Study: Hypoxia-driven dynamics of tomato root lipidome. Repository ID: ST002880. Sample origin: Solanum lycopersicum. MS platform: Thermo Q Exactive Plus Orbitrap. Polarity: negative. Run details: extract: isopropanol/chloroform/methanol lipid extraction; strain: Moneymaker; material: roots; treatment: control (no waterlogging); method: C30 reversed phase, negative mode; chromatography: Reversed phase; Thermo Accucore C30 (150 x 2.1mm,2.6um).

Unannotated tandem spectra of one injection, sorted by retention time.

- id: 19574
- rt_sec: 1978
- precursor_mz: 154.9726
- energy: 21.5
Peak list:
	58.9899 | 11
	60.9856 | 26
	68.9942 | 19
	70.0953 | 5
	111.0801 | 4
	112.9842 | 100
	154.9728 | 3

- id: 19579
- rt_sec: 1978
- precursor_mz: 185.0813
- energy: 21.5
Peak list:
	52.9962 | 4
	71.0729 | 3
	71.0789 | 13
	71.0824 | 8
	97.0644 | 7
	123.0804 | 8
	125.0957 | 25
	140.8988 | 62
	141.0015 | 5
	141.0547 | 4
	141.0911 | 67
	156.8938 | 100
	185.0813 | 53

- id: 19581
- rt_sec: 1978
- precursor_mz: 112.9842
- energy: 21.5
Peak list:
	68.9943 | 100
	112.9843 | 9

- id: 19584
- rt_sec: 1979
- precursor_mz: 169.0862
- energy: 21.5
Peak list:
	71.0486 | 8
	97.0643 | 8
	125.0598 | 8
	125.0959 | 100
	169.0861 | 41

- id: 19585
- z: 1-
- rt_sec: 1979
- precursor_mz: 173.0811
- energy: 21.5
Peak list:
	59.0122 | 6
	75.0071 | 2
	76.9573 | 3
	78.9531 | 5
	79.9552 | 2
	111.0802 | 53
	112.9842 | 12
	127.1116 | 5
	129.0542 | 6
	129.0909 | 6
	129.8783 | 3
	155.8863 | 3
	156.8941 | 4
	173.0811 | 100

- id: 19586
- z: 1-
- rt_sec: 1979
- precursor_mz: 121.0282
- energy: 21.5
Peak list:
	62.7513 | 2
	70.3078 | 14
	90.1602 | 2
	94.0285 | 5
	121.0282 | 100

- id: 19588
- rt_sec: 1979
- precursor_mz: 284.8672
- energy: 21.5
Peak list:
	112.9844 | 13
	158.8894 | 12
	252.8772 | 100
	284.8672 | 4

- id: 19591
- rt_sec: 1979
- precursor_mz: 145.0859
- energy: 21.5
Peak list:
	52.9672 | 3
	83.0487 | 32
	97.9546 | 4
	99.0800 | 31
	99.9242 | 5
	100.9322 | 42
	101.0594 | 46
	115.9194 | 100
	116.9195 | 8
	116.9271 | 7
	127.0387 | 3
	145.0860 | 40

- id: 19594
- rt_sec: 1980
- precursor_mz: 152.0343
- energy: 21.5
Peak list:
	108.0442 | 5
	109.0280 | 2
	109.0647 | 4
	122.0358 | 5
	152.0343 | 100

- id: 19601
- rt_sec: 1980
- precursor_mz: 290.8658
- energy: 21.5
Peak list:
	164.8881 | 14
	258.8759 | 100
	290.8649 | 3

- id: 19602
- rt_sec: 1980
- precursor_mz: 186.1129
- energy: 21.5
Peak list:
	125.0959 | 58
	142.0942 | 2
	142.8969 | 11
	158.8923 | 15
	169.0858 | 3
	186.1127 | 100

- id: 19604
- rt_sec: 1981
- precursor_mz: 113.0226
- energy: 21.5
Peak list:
	68.9942 | 100

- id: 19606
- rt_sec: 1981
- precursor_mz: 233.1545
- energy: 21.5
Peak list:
	71.0217 | 3
	112.9842 | 12
	138.9988 | 33
	157.8842 | 5
	158.8830 | 3
	158.8922 | 6
	159.0652 | 3
	159.8927 | 8
	188.9418 | 9
	200.8648 | 3
	200.9395 | 21
	201.8640 | 3
	201.9403 | 27
	233.1549 | 100

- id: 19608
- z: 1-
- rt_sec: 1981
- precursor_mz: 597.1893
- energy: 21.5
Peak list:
	87.0602 | 3
	100.9322 | 14
	112.9843 | 19
	115.9194 | 49
	158.9745 | 100
	234.2067 | 3
	530.7114 | 3

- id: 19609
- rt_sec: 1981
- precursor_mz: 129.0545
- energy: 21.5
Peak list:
	61.9868 | 31
	70.0763 | 73
	70.0806 | 42
	85.0279 | 100
	101.0231 | 26
	129.0543 | 36

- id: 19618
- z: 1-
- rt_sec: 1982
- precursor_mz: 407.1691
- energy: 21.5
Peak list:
	68.9944 | 9
	112.9843 | 100

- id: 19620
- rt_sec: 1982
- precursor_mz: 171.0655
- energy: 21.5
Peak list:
	68.9944 | 11
	74.9605 | 33
	76.9560 | 59
	102.9555 | 11
	109.0645 | 13
	111.0804 | 9
	112.9843 | 100
	113.8858 | 6
	117.0071 | 8
	127.0751 | 92
	127.1116 | 14
	171.0654 | 47

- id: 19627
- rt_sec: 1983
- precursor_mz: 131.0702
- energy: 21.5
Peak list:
	71.0757 | 30
	71.0801 | 19
	71.0833 | 16
	71.1045 | 10
	85.0644 | 39
	87.0436 | 100
	99.9244 | 11
	113.9249 | 20
	131.0702 | 78

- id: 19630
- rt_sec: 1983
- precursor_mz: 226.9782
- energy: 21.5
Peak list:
	68.9942 | 8
	112.9842 | 100

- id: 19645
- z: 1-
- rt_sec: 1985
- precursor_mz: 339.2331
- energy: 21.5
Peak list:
	163.1115 | 4
	339.2330 | 100

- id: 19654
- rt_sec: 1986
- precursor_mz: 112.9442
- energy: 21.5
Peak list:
	68.9943 | 100
	69.0697 | 3

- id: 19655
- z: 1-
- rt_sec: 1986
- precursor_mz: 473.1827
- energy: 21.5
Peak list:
	65.0126 | 3
	68.9942 | 10
	112.9843 | 100
	120.1529 | 3

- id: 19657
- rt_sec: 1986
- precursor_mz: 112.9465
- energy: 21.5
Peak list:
	68.9943 | 100

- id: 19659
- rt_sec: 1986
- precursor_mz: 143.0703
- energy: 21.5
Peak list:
	57.0330 | 39
	58.9753 | 40
	71.0747 | 88
	71.0797 | 100
	71.0829 | 65
	71.0924 | 52
	98.9368 | 40
	99.0435 | 76
	113.9249 | 95
	143.0702 | 83

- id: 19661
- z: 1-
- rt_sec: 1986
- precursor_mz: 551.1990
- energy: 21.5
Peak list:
	68.9943 | 11
	112.9843 | 100

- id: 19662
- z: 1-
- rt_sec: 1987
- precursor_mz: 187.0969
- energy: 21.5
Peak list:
	59.0122 | 2
	71.0740 | 5
	99.9246 | 3
	125.0959 | 52
	126.0997 | 2
	142.8972 | 9
	143.1071 | 3
	143.8980 | 9
	158.8922 | 14
	159.8928 | 17
	169.0865 | 2
	187.0970 | 100

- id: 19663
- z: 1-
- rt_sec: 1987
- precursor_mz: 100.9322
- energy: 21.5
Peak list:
	52.0475 | 2
	57.0331 | 4
	100.9322 | 100

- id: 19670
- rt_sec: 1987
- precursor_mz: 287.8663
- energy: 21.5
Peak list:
	161.8885 | 8
	255.8489 | 4
	255.8762 | 100

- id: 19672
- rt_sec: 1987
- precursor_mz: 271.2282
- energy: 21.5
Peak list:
	68.9943 | 5
	112.9843 | 93
	271.2280 | 100

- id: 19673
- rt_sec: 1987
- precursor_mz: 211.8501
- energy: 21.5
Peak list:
	118.9227 | 4
	179.8584 | 100
	180.8585 | 43
	211.8489 | 14

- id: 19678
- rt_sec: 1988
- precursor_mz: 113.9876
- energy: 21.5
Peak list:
	57.0329 | 4
	59.0486 | 5
	68.9943 | 100
	69.9976 | 88
	113.9877 | 20

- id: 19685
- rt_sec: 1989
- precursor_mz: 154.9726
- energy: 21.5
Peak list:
	58.9900 | 14
	60.9856 | 29
	68.9942 | 20
	70.0936 | 7
	111.0437 | 3
	111.0801 | 3
	112.9842 | 100
	154.9731 | 3

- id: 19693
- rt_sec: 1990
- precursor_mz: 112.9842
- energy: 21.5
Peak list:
	68.9943 | 100
	112.9843 | 9

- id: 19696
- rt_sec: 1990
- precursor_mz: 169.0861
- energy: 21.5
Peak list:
	71.0487 | 9
	97.0645 | 7
	123.0801 | 6
	125.0595 | 9
	125.0959 | 100
	126.0992 | 4
	169.0860 | 48

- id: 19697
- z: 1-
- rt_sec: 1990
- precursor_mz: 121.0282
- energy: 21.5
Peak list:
	59.8381 | 3
	60.3485 | 2
	66.1993 | 2
	70.7128 | 9
	94.0285 | 4
	113.2645 | 2
	121.0282 | 100

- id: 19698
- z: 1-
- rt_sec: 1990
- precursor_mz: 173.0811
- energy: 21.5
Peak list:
	59.0123 | 4
	76.9574 | 4
	78.9532 | 9
	104.9525 | 3
	111.0802 | 61
	112.9841 | 10
	127.1114 | 4
	129.0547 | 6
	129.0909 | 5
	155.8856 | 4
	156.8935 | 3
	173.0810 | 100

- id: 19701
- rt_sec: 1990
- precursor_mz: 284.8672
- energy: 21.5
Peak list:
	112.9843 | 12
	158.8897 | 15
	252.8771 | 100

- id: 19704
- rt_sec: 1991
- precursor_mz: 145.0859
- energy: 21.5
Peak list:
	63.9726 | 3
	83.0487 | 37
	99.0801 | 21
	99.9244 | 7
	100.9321 | 36
	101.0593 | 35
	115.9194 | 100
	116.9195 | 11
	116.9269 | 4
	127.0389 | 5
	138.8739 | 3
	145.0860 | 30

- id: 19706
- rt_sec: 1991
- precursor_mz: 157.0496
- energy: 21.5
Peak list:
	89.0230 | 34
	95.0486 | 7
	98.9375 | 39
	99.9242 | 6
	111.0793 | 5
	113.0594 | 62
	113.9249 | 100
	125.8720 | 5
	157.0496 | 29

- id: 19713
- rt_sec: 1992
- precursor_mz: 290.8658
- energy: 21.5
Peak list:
	164.8882 | 11
	258.8759 | 100

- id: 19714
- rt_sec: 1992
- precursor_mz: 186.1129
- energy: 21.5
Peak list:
	70.0731 | 2
	70.0771 | 10
	99.9242 | 2
	112.9841 | 2
	125.0959 | 53
	142.0936 | 3
	142.8972 | 9
	143.0697 | 2
	158.8920 | 12
	169.0858 | 2
	186.1128 | 100

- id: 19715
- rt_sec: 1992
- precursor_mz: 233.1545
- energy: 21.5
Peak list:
	112.9843 | 14
	137.0027 | 3
	138.9988 | 39
	144.9513 | 2
	157.8842 | 8
	158.8920 | 9
	159.0656 | 4
	159.8932 | 7
	188.9418 | 8
	200.8660 | 4
	200.9396 | 29
	201.8641 | 3
	201.9403 | 28
	233.1518 | 100

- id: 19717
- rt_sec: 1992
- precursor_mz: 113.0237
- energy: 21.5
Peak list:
	68.9943 | 100

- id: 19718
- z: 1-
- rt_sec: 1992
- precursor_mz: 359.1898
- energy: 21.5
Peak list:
	71.0237 | 100
	112.9842 | 51
	233.1657 | 94
	295.1817 | 43
	324.0662 | 20

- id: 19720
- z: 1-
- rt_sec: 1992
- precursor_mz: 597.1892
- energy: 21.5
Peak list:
	100.9322 | 15
	112.9843 | 15
	115.9194 | 47
	158.9745 | 100

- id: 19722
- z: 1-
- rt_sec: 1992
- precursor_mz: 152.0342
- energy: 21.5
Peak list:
	65.0758 | 3
	108.0440 | 8
	109.0285 | 3
	152.0342 | 100

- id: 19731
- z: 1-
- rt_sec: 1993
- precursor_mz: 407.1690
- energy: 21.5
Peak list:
	58.9591 | 3
	68.9942 | 5
	112.9842 | 100
	172.9830 | 3

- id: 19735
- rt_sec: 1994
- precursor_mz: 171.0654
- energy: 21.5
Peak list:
	68.9944 | 9
	74.9604 | 43
	76.9561 | 53
	83.0484 | 7
	86.1107 | 5
	102.9549 | 10
	109.0646 | 10
	112.9842 | 100
	117.0074 | 8
	127.0751 | 84
	127.1115 | 11
	131.9484 | 5
	171.0655 | 40

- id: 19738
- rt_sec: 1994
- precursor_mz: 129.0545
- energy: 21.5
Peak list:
	85.0280 | 100
	101.0229 | 29
	129.0545 | 26

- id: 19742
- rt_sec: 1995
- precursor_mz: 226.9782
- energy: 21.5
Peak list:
	68.9942 | 8
	112.9843 | 100

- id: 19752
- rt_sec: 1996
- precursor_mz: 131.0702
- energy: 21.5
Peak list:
	53.0404 | 8
	70.0530 | 72
	85.0645 | 36
	87.0437 | 100
	99.9237 | 14
	113.9249 | 14
	131.0701 | 77

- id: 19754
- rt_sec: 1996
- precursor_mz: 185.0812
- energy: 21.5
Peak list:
	97.0639 | 5
	111.9724 | 4
	113.0960 | 5
	123.0804 | 9
	125.0958 | 23
	140.8988 | 62
	141.0543 | 5
	141.0909 | 72
	156.8938 | 100
	185.0812 | 56

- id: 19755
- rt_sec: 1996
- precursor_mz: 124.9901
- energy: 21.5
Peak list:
	71.0737 | 16
	71.0791 | 27
	71.0825 | 18
	93.9002 | 9
	96.9587 | 100
	103.9471 | 9
	124.9902 | 88

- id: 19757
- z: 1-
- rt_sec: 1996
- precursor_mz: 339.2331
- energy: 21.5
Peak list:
	163.1115 | 4
	339.2330 | 100

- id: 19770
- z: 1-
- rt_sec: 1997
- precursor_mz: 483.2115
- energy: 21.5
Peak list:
	72.0468 | 11
	75.0071 | 11
	87.9266 | 11
	100.9320 | 13
	112.9841 | 61
	115.9194 | 39
	158.9744 | 100
	189.8159 | 12

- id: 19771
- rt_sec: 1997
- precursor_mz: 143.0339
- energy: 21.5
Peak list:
	52.9782 | 25
	58.0516 | 29
	61.9867 | 34
	71.0752 | 100
	71.0803 | 67
	71.0835 | 41
	99.0441 | 33
	113.9250 | 54
	143.0344 | 44

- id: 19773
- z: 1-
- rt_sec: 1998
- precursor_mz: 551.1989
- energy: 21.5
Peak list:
	68.9942 | 11
	112.9842 | 100

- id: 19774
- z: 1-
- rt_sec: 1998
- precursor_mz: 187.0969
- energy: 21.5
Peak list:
	59.0122 | 2
	99.9245 | 3
	116.9271 | 2
	125.0959 | 49
	126.0991 | 3
	142.8971 | 8
	143.0702 | 2
	143.8978 | 11
	158.8920 | 15
	159.8928 | 15
	169.0863 | 2
	187.0969 | 100

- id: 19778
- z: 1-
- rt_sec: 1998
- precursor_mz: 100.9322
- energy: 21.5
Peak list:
	57.0332 | 3
	70.0547 | 24
	100.9320 | 100

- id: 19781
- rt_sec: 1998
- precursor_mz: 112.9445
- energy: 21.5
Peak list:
	68.9943 | 100
